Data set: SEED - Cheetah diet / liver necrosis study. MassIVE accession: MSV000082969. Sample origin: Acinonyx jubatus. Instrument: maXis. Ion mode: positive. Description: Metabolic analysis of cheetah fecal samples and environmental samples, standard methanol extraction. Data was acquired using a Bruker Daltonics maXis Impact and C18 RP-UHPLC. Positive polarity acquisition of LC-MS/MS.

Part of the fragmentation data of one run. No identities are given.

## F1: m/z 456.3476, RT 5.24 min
[94.063,43]
[122.095,105]
[142.088,48]
[150.092,150]
[168.102,999]
[169.106,136]
[237.105,34]
[438.380,31]
[454.332,679]
[456.346,946]

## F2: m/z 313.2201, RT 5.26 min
[84.960,130]
[133.099,113]
[135.117,87]
[174.110,104]
[183.069,616]
[201.080,636]
[202.083,75]
[219.090,732]
[237.101,999]
[238.107,152]

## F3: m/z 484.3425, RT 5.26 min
[178.156,89]
[196.134,232]
[394.309,92]
[466.334,810]
[467.331,373]
[468.348,999]
[469.349,169]
[481.322,82]
[482.364,658]
[484.339,655]

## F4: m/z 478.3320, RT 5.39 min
[87.044,5]
[192.102,12]
[392.296,103]
[393.299,30]
[394.302,5]
[478.332,999]

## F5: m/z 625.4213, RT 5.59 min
[393.970,26]
[455.989,29]
[475.995,27]
[477.989,47]
[540.007,129]
[541.010,25]
[558.017,39]
[622.029,999]
[623.032,250]
[625.421,97]

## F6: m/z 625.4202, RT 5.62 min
[393.969,27]
[455.986,21]
[475.992,30]
[477.989,45]
[540.006,118]
[541.008,22]
[558.017,43]
[622.029,999]
[623.031,238]

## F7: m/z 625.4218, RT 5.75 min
[393.970,31]
[455.989,23]
[475.994,25]
[477.991,47]
[535.428,27]
[540.006,123]
[558.016,34]
[622.029,999]
[623.032,255]
[625.420,247]

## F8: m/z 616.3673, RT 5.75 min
[480.342,40]
[524.338,762]
[525.342,289]
[526.346,72]
[540.010,85]
[552.369,424]
[553.370,184]
[554.377,36]
[558.016,39]
[616.366,999]

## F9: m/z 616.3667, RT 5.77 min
[506.361,101]
[507.358,74]
[524.337,938]
[525.343,381]
[526.350,121]
[540.008,235]
[552.368,733]
[553.375,186]
[554.373,74]
[616.366,999]

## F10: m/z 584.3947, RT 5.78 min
[261.184,95]
[345.240,121]
[452.354,56]
[522.351,56]
[538.391,72]
[568.364,703]
[569.366,203]
[570.369,62]
[582.346,115]
[584.395,999]

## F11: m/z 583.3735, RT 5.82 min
[210.114,38]
[228.121,47]
[245.189,40]
[522.358,78]
[524.340,449]
[525.341,200]
[537.366,67]
[540.368,34]
[561.310,41]
[583.375,999]

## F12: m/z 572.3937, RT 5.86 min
[95.087,18]
[498.359,379]
[499.364,138]
[500.366,34]
[523.399,25]
[526.389,36]
[552.404,28]
[569.403,215]
[570.399,100]
[572.394,999]

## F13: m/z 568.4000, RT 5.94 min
[498.319,17]
[504.385,10]
[520.334,10]
[522.395,57]
[523.397,20]
[545.314,14]
[551.390,11]
[552.370,12]
[566.346,167]
[568.400,999]

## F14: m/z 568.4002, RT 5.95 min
[464.319,18]
[520.343,60]
[522.395,73]
[524.401,17]
[545.321,22]
[550.392,24]
[566.346,858]
[568.400,999]

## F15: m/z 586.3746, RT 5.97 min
[186.078,312]
[496.347,281]
[514.358,357]
[526.354,717]
[529.300,321]
[566.378,260]
[567.349,318]
[568.366,707]
[584.390,999]
[586.378,975]

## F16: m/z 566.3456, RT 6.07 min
[464.311,31]
[468.319,22]
[474.369,60]
[494.332,20]
[520.342,46]
[522.357,39]
[524.338,57]
[542.383,21]
[564.367,380]
[566.346,999]

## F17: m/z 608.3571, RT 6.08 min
[506.324,26]
[561.372,24]
[562.290,9]
[562.352,47]
[563.354,28]
[564.366,23]
[565.365,15]
[605.442,9]
[606.449,18]
[608.357,999]

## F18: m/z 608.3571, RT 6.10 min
[345.243,32]
[506.323,34]
[507.340,14]
[543.288,14]
[561.324,21]
[562.317,15]
[562.358,47]
[563.379,32]
[605.421,29]
[608.357,999]

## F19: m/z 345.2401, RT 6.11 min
[81.072,37]
[135.117,44]
[151.113,36]
[159.116,31]
[193.120,183]
[194.121,34]
[343.222,111]
[345.239,999]

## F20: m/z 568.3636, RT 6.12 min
[182.081,51]
[194.116,46]
[256.118,40]
[494.326,170]
[495.333,65]
[496.342,739]
[497.348,203]
[498.352,26]
[524.374,46]
[568.366,999]

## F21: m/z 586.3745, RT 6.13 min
[256.119,42]
[345.240,53]
[496.344,80]
[517.284,42]
[538.423,73]
[539.427,41]
[570.382,72]
[583.420,61]
[584.431,999]
[586.375,179]

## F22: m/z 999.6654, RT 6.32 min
[142.086,78]
[168.101,70]
[454.331,216]
[464.317,73]
[482.327,301]
[483.329,112]
[484.339,89]
[500.338,999]
[501.340,338]
[502.349,157]

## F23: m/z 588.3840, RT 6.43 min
[512.338,79]
[526.367,159]
[527.367,96]
[540.301,93]
[558.310,274]
[568.364,254]
[569.373,132]
[570.375,125]
[571.393,78]
[586.375,999]

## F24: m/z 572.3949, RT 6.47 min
[184.097,18]
[194.117,17]
[313.254,13]
[498.359,632]
[499.361,217]
[500.365,41]
[569.402,106]
[570.406,39]
[572.395,999]

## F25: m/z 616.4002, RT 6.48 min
[164.071,14]
[313.253,9]
[345.241,10]
[540.006,27]
[570.393,108]
[571.396,39]
[572.395,9]
[598.392,38]
[599.397,19]
[616.400,999]

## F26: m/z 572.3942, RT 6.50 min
[194.118,27]
[313.255,21]
[496.338,17]
[498.359,748]
[499.363,260]
[500.365,44]
[526.388,20]
[569.406,24]
[570.381,39]
[572.395,999]

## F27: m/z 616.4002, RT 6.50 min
[331.957,15]
[345.239,42]
[393.975,16]
[477.990,35]
[540.006,43]
[558.025,26]
[570.397,96]
[571.398,61]
[598.388,34]
[616.399,999]

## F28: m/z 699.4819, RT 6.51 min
[148.085,145]
[149.055,68]
[149.092,145]
[191.105,999]
[192.110,284]
[193.120,390]
[209.114,80]
[361.235,793]
[362.239,167]
[544.387,99]

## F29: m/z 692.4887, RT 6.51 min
[135.115,25]
[226.144,31]
[361.234,27]
[494.357,57]
[540.369,999]
[541.321,29]
[541.373,395]
[542.384,343]
[543.387,92]
[614.344,30]

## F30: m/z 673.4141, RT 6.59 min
[185.044,33]
[209.116,38]
[227.129,42]
[283.152,109]
[413.252,238]
[414.259,53]
[469.280,228]
[470.276,77]
[671.392,47]
[673.413,999]

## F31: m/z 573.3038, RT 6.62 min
[98.984,42]
[155.010,162]
[173.021,40]
[261.035,40]
[313.274,999]
[314.276,236]
[496.342,59]
[498.356,128]
[570.381,84]
[571.381,46]

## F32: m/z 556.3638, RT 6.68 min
[170.080,18]
[194.116,52]
[311.236,28]
[482.327,863]
[483.284,22]
[483.330,268]
[484.336,80]
[556.364,999]

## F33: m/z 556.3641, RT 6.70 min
[170.081,27]
[194.116,40]
[244.123,20]
[482.327,851]
[483.332,285]
[484.335,90]
[485.339,37]
[554.392,23]
[556.363,999]

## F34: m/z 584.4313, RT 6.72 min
[538.428,22]
[568.364,999]
[569.368,330]
[570.368,41]
[582.415,63]
[584.431,253]

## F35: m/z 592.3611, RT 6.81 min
[486.335,673]
[487.339,218]
[504.348,205]
[512.350,98]
[518.321,174]
[530.362,380]
[531.364,163]
[548.335,580]
[549.338,172]
[592.362,999]

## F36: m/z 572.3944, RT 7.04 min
[184.097,14]
[194.118,16]
[496.343,22]
[497.347,15]
[498.358,531]
[499.361,178]
[500.365,25]
[570.380,36]
[572.394,999]

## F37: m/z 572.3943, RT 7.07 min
[184.098,13]
[194.118,14]
[498.358,595]
[499.361,196]
[500.366,39]
[572.394,999]

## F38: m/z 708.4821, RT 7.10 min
[133.098,47]
[523.371,55]
[532.306,50]
[540.367,330]
[541.370,176]
[542.381,91]
[646.364,48]
[686.319,52]
[708.486,999]

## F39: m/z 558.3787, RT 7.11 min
[168.139,48]
[454.371,49]
[484.341,472]
[485.351,199]
[558.380,999]

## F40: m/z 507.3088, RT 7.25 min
[429.319,52]
[507.308,999]

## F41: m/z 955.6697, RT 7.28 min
[311.238,126]
[312.241,34]
[435.328,68]
[453.336,882]
[454.341,305]
[455.342,56]
[491.316,24]
[493.330,999]
[494.332,330]
[495.337,54]

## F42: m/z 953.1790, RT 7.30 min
[311.238,136]
[312.240,29]
[435.328,66]
[436.333,22]
[453.337,879]
[454.341,270]
[455.344,59]
[493.330,999]
[494.334,310]
[495.334,58]

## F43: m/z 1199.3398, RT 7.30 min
[453.337,146]
[454.341,50]
[493.330,999]
[493.829,41]
[494.333,299]
[495.336,59]
[979.636,24]

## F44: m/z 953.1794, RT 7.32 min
[245.197,62]
[311.238,133]
[453.337,654]
[454.335,255]
[481.363,97]
[483.388,187]
[485.327,76]
[493.327,999]
[494.331,325]
[495.337,91]

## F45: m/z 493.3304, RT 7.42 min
[491.309,150]
[493.327,999]

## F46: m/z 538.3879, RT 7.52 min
[282.281,65]
[464.355,265]
[465.358,91]
[538.389,999]

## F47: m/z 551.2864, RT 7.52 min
[483.378,59]
[493.326,133]
[515.312,999]
[516.312,265]
[517.319,58]
[527.295,33]
[545.317,92]

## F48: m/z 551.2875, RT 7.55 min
[493.331,223]
[494.329,84]
[509.296,32]
[515.312,999]
[516.311,330]
[517.322,86]
[527.305,43]
[545.321,117]

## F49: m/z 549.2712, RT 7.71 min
[149.135,47]
[489.292,49]
[491.313,156]
[511.277,463]
[512.285,354]
[513.294,999]
[514.300,453]
[515.299,117]
[543.312,63]

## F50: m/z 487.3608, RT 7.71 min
[121.101,45]
[311.243,67]
[449.300,46]
[487.359,999]

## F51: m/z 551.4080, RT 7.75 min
[109.100,59]
[121.101,84]
[137.133,38]
[149.131,51]
[205.193,42]
[478.370,125]
[512.281,35]
[513.295,999]
[514.297,356]
[515.299,84]

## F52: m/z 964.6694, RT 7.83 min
[491.314,331]
[492.317,246]
[493.329,999]
[494.333,331]
[495.335,68]

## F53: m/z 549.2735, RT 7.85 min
[491.317,80]
[492.314,51]
[493.331,47]
[513.241,56]
[513.296,999]
[514.300,436]
[515.308,456]
[516.321,86]
[517.314,29]

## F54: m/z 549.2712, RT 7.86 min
[80.948,40]
[491.314,185]
[492.315,40]
[493.313,33]
[513.295,999]
[514.303,305]
[515.308,120]
[516.329,45]

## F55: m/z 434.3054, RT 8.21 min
[148.077,113]
[149.077,25]
[184.891,14]
[434.306,999]

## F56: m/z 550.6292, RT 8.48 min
[223.062,115]
[225.045,58]
[267.000,43]
[281.053,34]
[285.007,42]
[299.062,105]
[355.071,124]
[356.073,33]
[371.101,33]
[550.632,999]

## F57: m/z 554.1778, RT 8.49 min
[223.064,838]
[225.042,476]
[281.052,263]
[285.010,366]
[299.062,439]
[355.070,999]
[356.071,340]
[550.633,304]
[551.632,792]
[552.641,220]

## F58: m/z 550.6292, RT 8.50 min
[73.047,40]
[223.066,130]
[281.052,36]
[285.009,94]
[299.060,74]
[311.294,32]
[355.070,266]
[371.105,35]
[548.620,34]
[550.631,999]

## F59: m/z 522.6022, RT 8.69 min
[162.906,49]
[381.293,156]
[522.600,999]

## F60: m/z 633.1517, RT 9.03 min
[223.063,76]
[225.062,40]
[283.258,34]
[285.012,30]
[287.006,36]
[355.070,55]
[356.067,45]
[357.068,112]
[373.096,29]
[633.150,999]

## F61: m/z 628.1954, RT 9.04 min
[223.063,591]
[225.042,147]
[266.998,172]
[285.010,386]
[299.063,391]
[355.069,999]
[356.073,358]
[357.070,258]
[359.027,243]
[371.101,318]

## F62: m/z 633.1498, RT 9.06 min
[283.263,38]
[285.009,35]
[287.012,49]
[301.063,34]
[311.296,40]
[355.068,50]
[356.075,40]
[357.069,88]
[361.028,38]
[633.149,999]

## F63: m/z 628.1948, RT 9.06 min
[223.064,494]
[225.042,207]
[281.051,256]
[285.011,340]
[299.061,411]
[355.071,999]
[356.074,206]
[357.070,272]
[359.028,172]
[371.101,152]

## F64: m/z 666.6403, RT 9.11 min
[227.126,52]
[283.264,55]
[285.812,63]
[309.277,175]
[310.279,55]
[311.295,999]
[312.297,325]
[664.488,48]
[664.619,66]
[666.639,249]

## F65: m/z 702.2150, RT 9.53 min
[223.064,357]
[281.052,211]
[285.010,255]
[299.062,415]
[355.069,999]
[356.071,336]
[357.067,232]
[359.029,385]
[371.103,317]
[429.088,235]

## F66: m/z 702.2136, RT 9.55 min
[223.063,476]
[267.000,190]
[281.052,241]
[285.009,198]
[299.061,375]
[355.071,999]
[356.071,257]
[357.070,237]
[359.030,443]
[371.100,184]

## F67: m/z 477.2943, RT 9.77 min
[177.008,79]
[242.848,60]
[253.043,999]
[254.044,131]
[271.055,57]
[309.103,542]
[310.106,108]
[365.170,378]
[366.169,159]
[475.348,83]

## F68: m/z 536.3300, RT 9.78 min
[253.043,326]
[281.295,166]
[282.280,999]
[283.285,249]
[299.305,166]
[309.106,418]
[310.109,112]
[365.167,716]
[366.172,177]
[499.275,435]

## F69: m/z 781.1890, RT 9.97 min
[223.064,50]
[299.062,71]
[301.060,44]
[341.021,40]
[355.072,135]
[356.071,120]
[357.069,127]
[371.102,60]
[431.089,44]
[781.189,999]

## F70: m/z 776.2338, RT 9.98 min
[223.063,382]
[281.051,216]
[285.010,232]
[299.063,519]
[355.070,999]
[356.070,451]
[357.068,257]
[359.029,392]
[371.100,434]
[429.088,255]

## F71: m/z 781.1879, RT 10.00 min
[223.064,74]
[299.063,95]
[300.063,63]
[355.069,135]
[356.072,91]
[357.068,150]
[359.026,51]
[361.028,56]
[373.097,54]
[781.188,999]

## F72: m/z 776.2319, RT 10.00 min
[223.064,295]
[281.051,192]
[285.010,175]
[299.061,356]
[355.071,999]
[356.071,283]
[357.067,188]
[359.028,251]
[371.101,267]
[429.090,189]

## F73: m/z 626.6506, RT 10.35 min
[190.904,58]
[245.939,51]
[478.996,47]
[541.008,151]
[542.003,53]
[559.009,66]
[622.031,64]
[623.033,999]
[624.037,818]
[625.030,67]

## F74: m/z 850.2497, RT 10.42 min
[223.064,222]
[281.052,150]
[299.061,313]
[341.018,133]
[355.071,999]
[356.070,413]
[357.067,131]
[359.030,284]
[371.100,365]
[429.091,172]

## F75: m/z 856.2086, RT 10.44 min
[223.064,137]
[299.061,117]
[355.069,252]
[356.074,240]
[357.068,293]
[358.068,119]
[361.026,101]
[372.100,102]
[431.085,110]
[856.208,999]

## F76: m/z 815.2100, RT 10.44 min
[221.083,305]
[239.095,329]
[281.051,221]
[285.008,216]
[299.061,500]
[300.063,171]
[355.072,999]
[356.071,421]
[357.066,185]
[359.032,158]

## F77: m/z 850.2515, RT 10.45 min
[223.064,271]
[285.010,143]
[299.062,307]
[355.070,999]
[356.071,395]
[357.068,224]
[359.029,263]
[371.101,411]
[429.088,242]
[445.119,137]

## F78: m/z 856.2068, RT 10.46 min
[223.062,110]
[299.063,151]
[300.062,105]
[355.071,329]
[356.072,321]
[357.068,284]
[358.070,186]
[359.026,139]
[361.025,138]
[856.206,999]

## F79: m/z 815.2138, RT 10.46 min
[149.045,252]
[221.084,247]
[225.043,257]
[239.098,421]
[281.053,211]
[285.008,197]
[299.061,487]
[355.068,999]
[356.072,399]
[357.066,203]

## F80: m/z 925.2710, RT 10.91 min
[285.009,182]
[299.063,248]
[355.069,999]
[356.072,277]
[357.069,231]
[359.030,381]
[371.101,441]
[372.101,185]
[429.089,351]
[430.090,175]

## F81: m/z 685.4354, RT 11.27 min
[559.525,8]
[685.436,999]

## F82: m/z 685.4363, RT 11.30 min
[685.436,999]

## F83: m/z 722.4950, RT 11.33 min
[495.264,85]
[551.329,108]
[552.334,37]
[607.389,52]
[608.391,22]
[663.454,40]
[664.458,23]
[685.435,999]
[686.439,309]
[687.438,39]

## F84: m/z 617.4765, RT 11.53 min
[393.968,49]
[455.986,46]
[475.993,65]
[477.991,54]
[540.005,227]
[558.012,73]
[559.518,999]
[560.519,321]
[561.523,73]
[615.579,145]

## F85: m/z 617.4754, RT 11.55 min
[455.994,40]
[476.001,32]
[477.989,40]
[540.005,130]
[559.455,34]
[559.517,999]
[560.466,24]
[560.523,377]
[561.523,78]
[615.582,96]

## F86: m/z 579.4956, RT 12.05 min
[80.949,60]
[90.976,89]
[216.922,128]
[226.951,75]
[576.419,57]
[577.393,51]
[577.425,57]
[579.496,999]
